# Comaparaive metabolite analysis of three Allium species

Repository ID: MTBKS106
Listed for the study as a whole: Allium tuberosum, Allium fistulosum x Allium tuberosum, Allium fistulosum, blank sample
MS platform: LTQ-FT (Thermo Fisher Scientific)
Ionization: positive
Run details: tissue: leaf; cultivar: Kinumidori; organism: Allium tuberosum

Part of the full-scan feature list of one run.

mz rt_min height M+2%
287.980 8.51 2.4e4 -
380.975 8.54 4.0e4 -
249.207 8.60 7.9e4 -
329.007 8.60 6.7e4 -
230.990 8.68 4.1e4 -
235.181 8.71 1.0e5 -
333.986 8.76 4.4e4 -
810.399 8.76 2.7e4 -
455.048 8.79 3.9e4 -
235.180 8.87 1.1e5 -
195.088 8.87 3.0e4 -
249.207 8.99 6.8e4 -
195.088 9.19 3.0e4 -
224.012 9.27 2.4e4 -
810.934 9.27 2.1e4 -
235.180 9.30 1.3e5 -
480.157 9.30 2.0e4 -
376.042 9.33 2.0e4 -
609.289 9.36 4.5e4 -
540.612 9.36 2.4e4 -
209.102 9.44 2.0e4 -
266.232 9.50 4.1e4 -
266.233 9.55 3.3e4 -
195.088 9.58 2.8e4 -
810.433 9.70 2.3e4 -
1118.720 9.76 2.1e4 -
235.180 9.79 1.2e5 -
249.207 9.79 5.3e4 -
811.417 9.84 1.0e5 -
609.260 9.84 2.7e4 -
810.875 9.84 2.2e4 -
294.264 9.87 3.1e4 -
810.373 9.93 2.4e4 -
378.036 9.96 1.3e5 -
235.181 9.98 8.9e4 -
195.088 9.98 2.8e4 -
469.353 10.01 2.1e4 -
609.289 10.09 4.1e4 -
540.946 10.18 1.9e4 -
314.145 10.29 3.0e4 -
810.433 10.29 2.5e4 -
664.116 10.32 1.0e5 -
223.045 10.40 7.7e4 -
341.007 10.40 6.9e4 -
246.061 10.40 4.2e4 -
345.985 10.40 2.6e4 -
912.930 10.40 2.0e4 -
208.064 10.40 2.0e4 -
222.061 10.43 8.8e4 -
386.108 10.43 3.6e4 -
205.034 10.43 2.4e4 -
242.990 10.43 2.2e4 -
492.007 10.46 2.8e4 -
266.233 10.46 2.8e4 -
449.973 10.46 2.1e4 -
294.264 10.52 4.1e4 -
643.008 10.52 3.1e4 -
287.980 10.52 2.4e4 -
210.061 10.54 8.3e4 -
230.990 10.54 5.6e4 -
629.013 10.54 2.2e4 -
409.019 10.57 4.6e4 -
423.017 10.57 4.2e4 -
601.047 10.57 3.4e4 -
436.985 10.57 3.2e4 -
619.057 10.57 2.4e4 -
437.984 10.57 2.2e4 -
1067.974 10.57 2.1e4 -
235.180 10.60 1.2e5 -
604.048 10.60 7.9e4 -
402.088 10.60 7.7e4 -
630.000 10.60 7.7e4 -
700.061 10.60 6.9e4 -
1206.082 10.60 6.8e4 16
796.076 10.60 5.9e4 -
230.990 10.60 5.7e4 -
385.061 10.60 5.5e4 -
234.061 10.60 4.2e4 -
500.049 10.60 3.3e4 -
786.142 10.60 3.0e4 -
195.088 10.60 2.9e4 -
907.431 10.60 2.5e4 -
892.090 10.60 2.5e4 -
599.058 10.60 2.3e4 -
210.061 10.62 1.2e5 -
875.947 10.62 4.0e4 -
438.987 10.62 3.8e4 44
239.112 10.62 3.6e4 -
193.034 10.62 3.1e4 -
508.034 10.62 2.9e4 -
374.108 10.62 2.9e4 -
404.035 10.62 2.5e4 -
437.978 10.62 2.4e4 -
604.039 10.62 2.3e4 -
822.027 10.62 2.1e4 -
801.308 10.62 2.0e4 -
906.429 10.68 4.5e4 -
647.075 10.68 2.7e4 -
531.073 10.68 1.9e4 -
235.181 10.71 1.2e5 -
609.291 10.71 3.9e4 -
208.064 10.71 2.9e4 -
485.059 10.74 1.2e5 -
477.218 10.74 7.7e4 -
256.139 10.74 7.6e4 -
333.986 10.74 4.7e4 -
677.086 10.74 4.7e4 -
676.078 10.74 3.9e4 -
448.166 10.74 2.6e4 -
647.125 10.74 2.5e4 -
420.186 10.74 2.4e4 -
484.051 10.76 4.0e4 -
287.980 10.76 2.7e4 -
329.007 10.79 7.6e4 -
182.081 10.79 2.2e4 -
235.181 10.85 9.8e4 -
266.232 10.85 2.7e4 -
391.284 10.90 2.7e4 -
249.207 10.93 4.0e4 -
609.260 10.96 2.3e4 -
540.946 10.98 2.8e4 -
266.232 11.07 3.1e4 -
378.036 11.10 1.3e5 -
609.259 11.17 2.3e4 -
224.012 11.20 2.4e4 -
182.081 11.20 2.1e4 -
235.181 11.25 1.1e5 -
234.061 11.25 2.1e4 -
193.034 11.25 1.9e4 -
235.180 11.31 1.1e5 -
195.088 11.42 2.5e4 -
198.185 11.47 1.8e4 -
235.181 11.50 1.1e5 -
223.108 11.50 1.9e4 -
455.048 11.53 3.9e4 -
350.053 11.53 3.3e4 -
454.040 11.53 3.2e4 -
469.353 11.53 2.7e4 -
609.299 11.53 2.0e4 -
235.180 11.56 1.0e5 -
340.109 11.56 9.6e4 -
548.204 11.56 8.2e4 -
444.156 11.56 7.2e4 -
470.108 11.56 5.1e4 -
249.206 11.56 5.0e4 -
277.088 11.56 4.9e4 -
209.102 11.56 4.1e4 -
663.143 11.56 3.6e4 -
662.135 11.56 3.5e4 -
417.197 11.56 3.5e4 -
540.170 11.56 3.5e4 -
349.045 11.56 3.0e4 -
1118.721 11.56 2.6e4 -
1146.752 11.56 2.5e4 -
390.176 11.56 1.9e4 -
193.554 11.59 4.4e4 -
182.081 11.59 3.3e4 -
376.042 11.63 2.0e4 -
224.012 11.69 2.7e4 -
173.128 11.88 4.3e4 -
235.181 11.91 9.4e4 -
173.128 11.98 3.4e4 -
253.128 11.98 3.4e4 -
208.063 12.01 3.9e4 -
270.155 12.08 9.1e4 -
195.088 12.08 2.7e4 -
266.232 12.11 3.0e4 -
235.180 12.14 1.2e5 -
300.144 12.20 1.0e5 -
235.180 12.27 1.1e5 -
241.074 12.27 1.9e4 -
173.127 12.30 4.6e4 -
609.258 12.34 2.6e4 -
810.875 12.37 2.8e4 -
182.081 12.40 1.2e5 -
223.108 12.40 8.9e4 -
173.129 12.40 3.7e4 -
384.222 12.40 3.5e4 -
182.081 12.43 1.4e5 -
132.102 12.43 4.4e4 -
380.300 12.43 3.8e4 -
610.211 12.43 2.4e4 -
378.035 12.50 1.2e5 -
647.201 12.50 1.9e4 -
272.113 12.53 6.1e4 -
266.233 12.56 2.5e4 -
540.612 12.56 1.9e4 -
195.088 12.59 2.7e4 -
810.898 12.59 2.5e4 -
235.180 12.63 1.2e5 -
798.286 12.63 5.8e4 -
297.100 12.63 4.0e4 -
364.160 12.66 4.5e4 -
224.012 12.66 3.9e4 -
383.144 12.66 2.5e4 -
612.208 12.66 2.0e4 -
270.155 12.70 5.3e4 -
478.228 12.70 2.0e4 -
253.128 12.73 1.0e5 -
609.290 12.73 3.6e4 -
